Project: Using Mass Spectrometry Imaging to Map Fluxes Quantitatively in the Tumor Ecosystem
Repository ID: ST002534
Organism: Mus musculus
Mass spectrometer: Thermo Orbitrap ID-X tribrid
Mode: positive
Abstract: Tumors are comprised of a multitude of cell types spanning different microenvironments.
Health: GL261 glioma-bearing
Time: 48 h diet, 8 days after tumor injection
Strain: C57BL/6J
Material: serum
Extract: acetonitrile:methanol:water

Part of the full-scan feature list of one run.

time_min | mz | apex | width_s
11.06 | 566.846 | 7.4e3 | 172
11.06 | 594.845 | 7.2e3 | 89
11.06 | 119.060 | 5.4e3 | 45
11.06 | 108.056 | 5.3e3 | 53
11.06 | 299.258 | 5.2e3 | 49
11.06 | 298.913 | 5.0e3 | 22
11.06 | 150.077 | 4.8e3 | 58
11.06 | 178.086 | 4.8e3 | 36
11.06 | 170.154 | 4.1e3 | 18
11.06 | 135.055 | 3.8e3 | 20
11.10 | 574.827 | 4.1e4 | 153
11.10 | 438.855 | 1.3e4 | 109
11.10 | 398.875 | 9.8e3 | 78
11.10 | 277.199 | 7.4e3 | 328
11.10 | 572.850 | 6.9e3 | 29
11.10 | 236.909 | 6.1e3 | 87
11.10 | 259.165 | 5.3e3 | 20
11.10 | 273.955 | 4.7e3 | 43
11.10 | 157.086 | 4.1e3 | 31
11.14 | 147.931 | 8.5e3 | 240
11.14 | 124.039 | 6.4e3 | 218
11.14 | 174.077 | 5.5e3 | 102
11.14 | 257.149 | 4.5e3 | 29
11.14 | 344.228 | 3.9e3 | 11
11.17 | 137.071 | 1.6e5 | 20
11.17 | 318.300 | 5.7e3 | 214
11.21 | 131.082 | 5.5e3 | 78
11.25 | 696.987 | 2.4e4 | 29
11.25 | 874.915 | 1.0e4 | 22
11.25 | 872.950 | 8.6e3 | 26
11.25 | 96.081 | 6.6e3 | 60
11.25 | 143.040 | 4.9e3 | 16
11.25 | 290.160 | 4.7e3 | 38
11.25 | 128.143 | 4.6e3 | 29
11.25 | 210.087 | 4.3e3 | 11
11.28 | 104.071 | 7.7e4 | 234
11.28 | 544.968 | 1.0e4 | 24
11.28 | 146.984 | 6.5e3 | 40
11.28 | 170.140 | 5.3e3 | 25
11.28 | 107.049 | 4.1e3 | 13
11.32 | 112.087 | 3.5e4 | 22
11.32 | 147.118 | 1.9e4 | 11
11.32 | 147.108 | 1.4e4 | 15
11.32 | 212.101 | 1.0e4 | 20
11.32 | 137.060 | 6.0e3 | 169
11.32 | 149.132 | 5.3e3 | 40
11.36 | 147.116 | 4.4e4 | 15
11.36 | 147.115 | 4.3e4 | 9
11.36 | 130.089 | 3.0e4 | 13
11.36 | 130.089 | 2.8e4 | 11
11.36 | 669.092 | 2.3e4 | 15
11.36 | 845.056 | 1.4e4 | 15
11.36 | 212.100 | 7.2e3 | 22
11.36 | 209.154 | 4.8e3 | 33
11.36 | 226.086 | 4.7e3 | 11
11.36 | 154.097 | 4.5e3 | 27
11.36 | 174.113 | 4.1e3 | 18
11.39 | 129.102 | 1.7e5 | 15
11.39 | 358.201 | 9.2e4 | 13
11.39 | 645.146 | 7.7e4 | 15
11.39 | 345.059 | 7.0e4 | 22
11.39 | 469.182 | 4.4e4 | 13
11.39 | 148.110 | 4.1e4 | 13
11.39 | 293.218 | 4.0e4 | 11
11.39 | 112.076 | 3.8e4 | 18
11.39 | 84.082 | 2.1e4 | 15
11.39 | 169.095 | 2.0e4 | 18
11.39 | 791.252 | 1.9e4 | 11
11.39 | 191.103 | 1.6e4 | 18
11.39 | 102.091 | 1.6e4 | 26
11.39 | 84.083 | 1.5e4 | 9
11.39 | 94.065 | 1.4e4 | 44
11.39 | 491.164 | 1.4e4 | 13
11.39 | 234.077 | 1.3e4 | 20
11.39 | 365.046 | 1.3e4 | 18
11.39 | 85.078 | 7.4e3 | 9
11.39 | 361.024 | 6.7e3 | 20
11.39 | 140.071 | 5.9e3 | 238
11.39 | 213.095 | 5.8e3 | 15
11.39 | 212.103 | 5.1e3 | 11
11.43 | 499.041 | 1.5e5 | 22
11.43 | 194.085 | 9.6e4 | 24
11.43 | 323.077 | 8.5e4 | 22
11.43 | 821.110 | 4.2e4 | 18
11.43 | 667.128 | 2.3e4 | 18
11.43 | 270.148 | 1.6e4 | 22
11.43 | 843.092 | 1.5e4 | 18
11.43 | 383.044 | 1.5e4 | 18
11.43 | 367.041 | 1.3e4 | 24
11.43 | 405.025 | 1.2e4 | 22
11.43 | 144.979 | 1.1e4 | 40
11.43 | 191.077 | 1.1e4 | 20
11.43 | 345.046 | 1.1e4 | 18
11.43 | 131.083 | 1.0e4 | 13
11.43 | 85.065 | 9.4e3 | 31
11.43 | 169.072 | 8.3e3 | 271
11.43 | 133.101 | 8.2e3 | 214
11.43 | 147.104 | 6.7e3 | 11
11.43 | 158.081 | 6.2e3 | 78
11.43 | 521.010 | 6.0e3 | 20
11.43 | 532.384 | 5.5e3 | 125
11.43 | 121.065 | 5.1e3 | 55
11.43 | 75.100 | 4.6e3 | 18
11.47 | 521.023 | 4.1e4 | 26
11.47 | 522.986 | 1.9e4 | 26
11.47 | 698.950 | 1.8e4 | 29
11.47 | 112.051 | 1.6e4 | 255
11.47 | 540.997 | 1.1e4 | 20
11.47 | 522.999 | 1.1e4 | 20
11.47 | 143.082 | 7.3e3 | 247
11.47 | 304.175 | 6.5e3 | 241
11.47 | 184.073 | 4.7e3 | 18
11.50 | 675.005 | 4.5e4 | 26
11.50 | 850.969 | 1.8e4 | 26
11.50 | 543.005 | 1.2e4 | 24
11.50 | 142.086 | 1.0e4 | 343
11.50 | 107.070 | 7.2e3 | 256
11.50 | 718.969 | 6.4e3 | 24
11.50 | 121.076 | 6.3e3 | 158
11.50 | 251.185 | 5.1e3 | 113
11.50 | 200.957 | 4.0e3 | 9
11.54 | 720.932 | 1.1e4 | 26
11.54 | 115.095 | 5.2e3 | 138
11.54 | 125.082 | 4.5e3 | 20
11.58 | 112.095 | 5.9e3 | 171
11.58 | 149.096 | 5.2e3 | 60
11.58 | 198.113 | 4.5e3 | 11
11.62 | 176.979 | 7.7e3 | 109
11.62 | 83.086 | 6.6e3 | 58
11.62 | 147.065 | 6.4e3 | 118
11.62 | 220.133 | 6.1e3 | 31
11.62 | 209.117 | 5.3e3 | 9
11.65 | 177.125 | 8.7e4 | 9
11.65 | 352.948 | 7.1e3 | 11
11.65 | 146.984 | 6.1e3 | 13
11.65 | 97.005 | 5.6e3 | 11
11.76 | 175.115 | 4.9e4 | 13
11.76 | 176.967 | 3.5e4 | 51
11.76 | 411.918 | 2.1e4 | 122
11.76 | 550.992 | 1.6e4 | 18
11.76 | 148.112 | 1.5e4 | 129
11.76 | 373.065 | 1.3e4 | 15
11.76 | 85.076 | 1.1e4 | 122
11.76 | 198.104 | 9.4e3 | 13
11.76 | 130.109 | 9.2e3 | 73
11.76 | 572.974 | 9.2e3 | 13
11.76 | 549.029 | 8.3e3 | 13
11.76 | 198.185 | 8.0e3 | 334
11.76 | 172.153 | 7.0e3 | 140
11.76 | 145.097 | 6.8e3 | 203
11.76 | 770.764 | 6.7e3 | 64
11.76 | 388.184 | 6.2e3 | 53
11.76 | 168.102 | 6.1e3 | 163
11.76 | 213.148 | 6.1e3 | 33
11.76 | 200.128 | 5.9e3 | 140
11.76 | 108.056 | 5.9e3 | 56
11.76 | 107.049 | 5.8e3 | 20
11.76 | 251.122 | 5.8e3 | 42
11.76 | 218.211 | 5.6e3 | 251
11.76 | 199.108 | 5.6e3 | 20
11.76 | 187.097 | 5.5e3 | 35
11.76 | 133.076 | 5.0e3 | 71
11.76 | 168.066 | 4.7e3 | 58
11.76 | 165.113 | 4.4e3 | 62
11.76 | 72.044 | 4.4e3 | 22
11.80 | 130.098 | 1.3e5 | 15
11.80 | 180.136 | 9.9e4 | 15
11.80 | 159.096 | 5.2e4 | 15
11.80 | 131.101 | 3.5e4 | 15
11.80 | 197.101 | 2.8e4 | 18
11.80 | 703.011 | 2.1e4 | 15
11.80 | 114.103 | 1.6e4 | 15
11.80 | 388.342 | 1.4e4 | 140
11.80 | 724.993 | 1.4e4 | 18
11.80 | 351.083 | 1.2e4 | 18
11.80 | 157.108 | 1.2e4 | 13
11.80 | 154.061 | 1.1e4 | 245
11.80 | 432.238 | 9.9e3 | 214
11.80 | 314.915 | 9.2e3 | 118
11.80 | 726.956 | 9.2e3 | 18
11.80 | 155.118 | 7.3e3 | 24
11.80 | 240.142 | 6.8e3 | 249
11.80 | 673.779 | 6.0e3 | 131
11.80 | 150.055 | 5.8e3 | 20
11.80 | 299.258 | 5.6e3 | 127
11.80 | 219.109 | 5.3e3 | 11
11.80 | 291.272 | 4.8e3 | 11
11.80 | 212.164 | 4.7e3 | 116
11.80 | 87.044 | 4.5e3 | 35
11.84 | 70.065 | 8.3e4 | 15
11.84 | 177.119 | 2.7e4 | 15
11.84 | 527.047 | 2.1e4 | 18
11.84 | 878.975 | 1.1e4 | 15
11.84 | 170.065 | 6.8e3 | 102
11.84 | 748.938 | 6.0e3 | 13
11.84 | 135.117 | 5.9e3 | 29
11.84 | 149.132 | 4.9e3 | 29
11.84 | 183.993 | 4.5e3 | 29
11.84 | 108.044 | 4.4e3 | 20
11.84 | 225.196 | 4.2e3 | 18
11.87 | 175.114 | 3.2e4 | 18
11.87 | 176.967 | 2.9e4 | 35
11.87 | 175.113 | 1.7e4 | 18
11.87 | 120.102 | 6.7e3 | 164
11.87 | 135.080 | 5.7e3 | 107
11.87 | 136.087 | 4.2e3 | 53
11.91 | 280.105 | 7.5e3 | 323
11.91 | 148.087 | 6.0e3 | 183
11.91 | 168.077 | 5.8e3 | 122
11.91 | 134.118 | 5.6e3 | 35
11.91 | 197.117 | 5.4e3 | 127
11.91 | 246.206 | 5.3e3 | 73
11.91 | 161.107 | 5.2e3 | 69
11.91 | 488.358 | 5.0e3 | 22
11.95 | 189.135 | 5.0e4 | 18
11.95 | 150.066 | 3.9e3 | 22
11.98 | 190.138 | 1.5e4 | 20
12.02 | 482.363 | 5.2e3 | 24
12.02 | 119.060 | 4.5e3 | 78
12.06 | 169.097 | 5.9e3 | 131
12.06 | 133.086 | 5.6e3 | 189
12.06 | 147.977 | 4.7e3 | 42
12.06 | 215.128 | 3.6e3 | 16
12.09 | 192.159 | 6.3e3 | 196
12.09 | 143.118 | 5.5e3 | 138
12.09 | 91.095 | 5.3e3 | 64
12.09 | 154.097 | 4.6e3 | 18
12.09 | 201.160 | 4.1e3 | 18
12.13 | 552.845 | 6.5e4 | 118
12.13 | 354.939 | 2.2e4 | 125
12.13 | 145.108 | 1.0e4 | 38
12.13 | 198.079 | 6.1e3 | 149
12.13 | 369.962 | 4.8e3 | 20
12.13 | 395.891 | 4.7e3 | 47
12.13 | 705.866 | 4.5e3 | 31
12.13 | 81.053 | 3.8e3 | 18
12.17 | 352.948 | 7.0e3 | 33
12.17 | 399.347 | 5.3e3 | 120
12.17 | 155.070 | 4.9e3 | 45
12.17 | 209.117 | 4.7e3 | 58
12.17 | 656.753 | 4.6e3 | 13
12.17 | 277.927 | 4.5e3 | 22
12.17 | 209.154 | 4.0e3 | 20
12.21 | 566.846 | 6.5e3 | 96
12.21 | 158.081 | 5.9e3 | 22
12.21 | 212.897 | 4.6e3 | 40
12.21 | 212.128 | 4.1e3 | 11
12.24 | 528.899 | 1.5e5 | 118
12.24 | 394.891 | 9.4e4 | 122
12.24 | 133.063 | 4.9e3 | 38
12.24 | 135.117 | 4.6e3 | 38
12.24 | 182.118 | 4.4e3 | 107
12.28 | 374.905 | 2.4e4 | 122
12.28 | 550.869 | 1.3e4 | 116
12.28 | 144.979 | 9.7e3 | 40
12.28 | 612.811 | 8.9e3 | 107
12.28 | 98.096 | 4.9e3 | 11
12.28 | 208.133 | 4.1e3 | 47
12.28 | 137.107 | 4.1e3 | 42
12.28 | 165.077 | 4.0e3 | 25
12.32 | 353.939 | 2.2e4 | 122
12.32 | 176.979 | 8.8e3 | 51
12.32 | 241.965 | 4.3e3 | 27
12.35 | 236.938 | 1.3e5 | 122
12.35 | 704.863 | 6.4e4 | 118
12.35 | 880.827 | 1.6e4 | 116
12.35 | 122.099 | 1.0e4 | 51
12.39 | 728.809 | 3.2e4 | 111
12.39 | 176.967 | 2.7e4 | 58
12.39 | 750.791 | 2.1e4 | 118
12.39 | 390.891 | 8.6e3 | 116
12.39 | 210.899 | 5.1e3 | 40
12.39 | 135.092 | 4.0e3 | 29
12.43 | 726.845 | 4.6e4 | 120
12.43 | 144.979 | 1.0e4 | 13
12.43 | 122.094 | 9.4e3 | 71
12.43 | 352.922 | 6.6e3 | 114
12.43 | 656.753 | 5.0e3 | 38
12.43 | 128.143 | 4.3e3 | 58
12.43 | 149.132 | 3.8e3 | 25
12.47 | 572.850 | 6.7e3 | 94
12.47 | 792.747 | 6.2e3 | 100
12.47 | 376.921 | 4.9e3 | 65
12.47 | 721.889 | 4.4e3 | 18
12.47 | 532.385 | 3.8e3 | 27
12.50 | 141.051 | 1.6e4 | 136
12.50 | 160.072 | 9.3e3 | 18
12.50 | 160.079 | 4.8e3 | 18
12.50 | 238.935 | 3.9e3 | 33
12.50 | 194.154 | 3.9e3 | 25
12.50 | 476.853 | 3.7e3 | 13
12.54 | 374.895 | 5.1e3 | 63
12.58 | 176.967 | 3.2e4 | 78
12.58 | 164.067 | 1.1e4 | 241
12.58 | 115.054 | 9.9e3 | 47
12.58 | 252.939 | 8.2e3 | 65
12.58 | 96.081 | 5.5e3 | 107
12.58 | 588.837 | 5.4e3 | 18
12.58 | 234.149 | 4.7e3 | 96
12.58 | 82.048 | 4.0e3 | 38
12.62 | 550.881 | 9.3e4 | 120
12.62 | 416.873 | 5.2e4 | 120
12.62 | 101.071 | 2.5e4 | 63
12.62 | 214.927 | 1.6e4 | 127
12.62 | 445.233 | 1.5e4 | 111
12.62 | 164.007 | 1.5e4 | 87
12.62 | 454.858 | 1.1e4 | 120
12.62 | 132.081 | 9.7e3 | 60
12.62 | 160.080 | 9.7e3 | 36
12.62 | 392.915 | 9.0e3 | 122
12.62 | 148.076 | 7.9e3 | 85
12.62 | 251.122 | 3.8e3 | 74
12.65 | 250.941 | 9.2e3 | 80
12.65 | 634.793 | 6.3e3 | 96
12.65 | 209.103 | 5.9e3 | 71
12.65 | 146.977 | 5.5e3 | 105
12.65 | 159.068 | 5.5e3 | 25
12.65 | 170.140 | 5.5e3 | 76
12.65 | 155.118 | 4.8e3 | 54
12.65 | 444.332 | 4.6e3 | 60
12.65 | 95.997 | 4.3e3 | 22
12.65 | 199.957 | 4.1e3 | 36
12.69 | 177.102 | 1.1e5 | 42
12.69 | 160.072 | 1.2e4 | 16
12.73 | 161.073 | 4.0e3 | 22
12.76 | 88.113 | 5.8e3 | 27
12.80 | 160.080 | 1.0e4 | 20
12.80 | 146.984 | 5.3e3 | 13
12.80 | 742.818 | 3.8e3 | 18
12.84 | 574.827 | 3.8e4 | 120
12.84 | 160.080 | 7.5e3 | 20
12.84 | 176.979 | 7.0e3 | 78
12.84 | 158.081 | 6.1e3 | 56
12.84 | 354.908 | 5.7e3 | 96
12.84 | 770.764 | 5.3e3 | 27
12.84 | 494.851 | 5.2e3 | 94
12.84 | 117.057 | 4.8e3 | 31
12.84 | 179.118 | 4.4e3 | 83
12.84 | 159.092 | 4.0e3 | 22
12.84 | 209.154 | 3.8e3 | 20
12.84 | 291.272 | 3.7e3 | 20
12.84 | 190.126 | 3.7e3 | 27
12.88 | 162.009 | 3.4e4 | 91
12.88 | 390.882 | 1.1e4 | 120
12.88 | 237.937 | 6.4e3 | 114
12.88 | 259.975 | 5.3e3 | 89
12.88 | 96.056 | 4.9e3 | 20
12.88 | 150.066 | 4.6e3 | 60
12.88 | 629.838 | 4.4e3 | 18
12.88 | 388.184 | 4.2e3 | 31
12.91 | 160.073 | 9.3e3 | 13
12.91 | 352.925 | 5.9e3 | 76
12.95 | 134.091 | 7.0e3 | 254
12.95 | 273.955 | 5.8e3 | 96
12.95 | 148.087 | 5.3e3 | 51
12.95 | 588.837 | 4.8e3 | 36
12.95 | 184.133 | 4.5e3 | 65
12.99 | 122.100 | 7.4e3 | 20
12.99 | 147.065 | 6.4e3 | 114
12.99 | 210.899 | 5.0e3 | 49
13.02 | 116.002 | 8.1e3 | 241
13.02 | 223.075 | 8.0e3 | 265
13.02 | 225.196 | 4.0e3 | 45
13.02 | 107.049 | 3.7e3 | 29
13.02 | 75.100 | 3.6e3 | 18
13.06 | 100.024 | 1.5e4 | 205
13.10 | 226.122 | 2.0e4 | 83
13.10 | 134.060 | 5.7e3 | 69
13.10 | 95.997 | 4.7e3 | 16
13.10 | 83.086 | 4.3e3 | 40
13.14 | 176.968 | 3.3e4 | 34
13.14 | 135.092 | 4.2e3 | 27
13.14 | 314.928 | 3.7e3 | 25
13.17 | 259.966 | 1.5e5 | 98
13.17 | 236.950 | 3.7e4 | 98
13.17 | 552.857 | 3.6e4 | 98
13.17 | 276.930 | 3.4e4 | 123
13.17 | 396.887 | 1.5e4 | 122
13.17 | 296.917 | 1.2e4 | 87
13.17 | 412.873 | 1.1e4 | 103
13.17 | 553.846 | 5.1e3 | 9
13.17 | 121.065 | 4.4e3 | 93
13.21 | 393.920 | 2.8e4 | 111
13.21 | 100.039 | 6.0e3 | 216
13.21 | 187.144 | 4.3e3 | 54
13.21 | 181.097 | 4.2e3 | 22
13.25 | 97.005 | 5.9e3 | 100
13.25 | 125.038 | 5.4e3 | 87
13.25 | 103.054 | 4.6e3 | 27
13.25 | 108.044 | 3.6e3 | 27
13.29 | 144.986 | 1.1e4 | 68
13.29 | 220.133 | 6.0e3 | 94
13.29 | 113.081 | 5.3e3 | 53
13.29 | 212.897 | 5.0e3 | 47
13.29 | 85.040 | 4.9e3 | 31
13.29 | 193.159 | 3.8e3 | 36
13.29 | 155.091 | 3.8e3 | 20
13.29 | 183.993 | 3.6e3 | 22
13.32 | 143.040 | 1.4e4 | 76
13.32 | 218.940 | 7.9e3 | 92
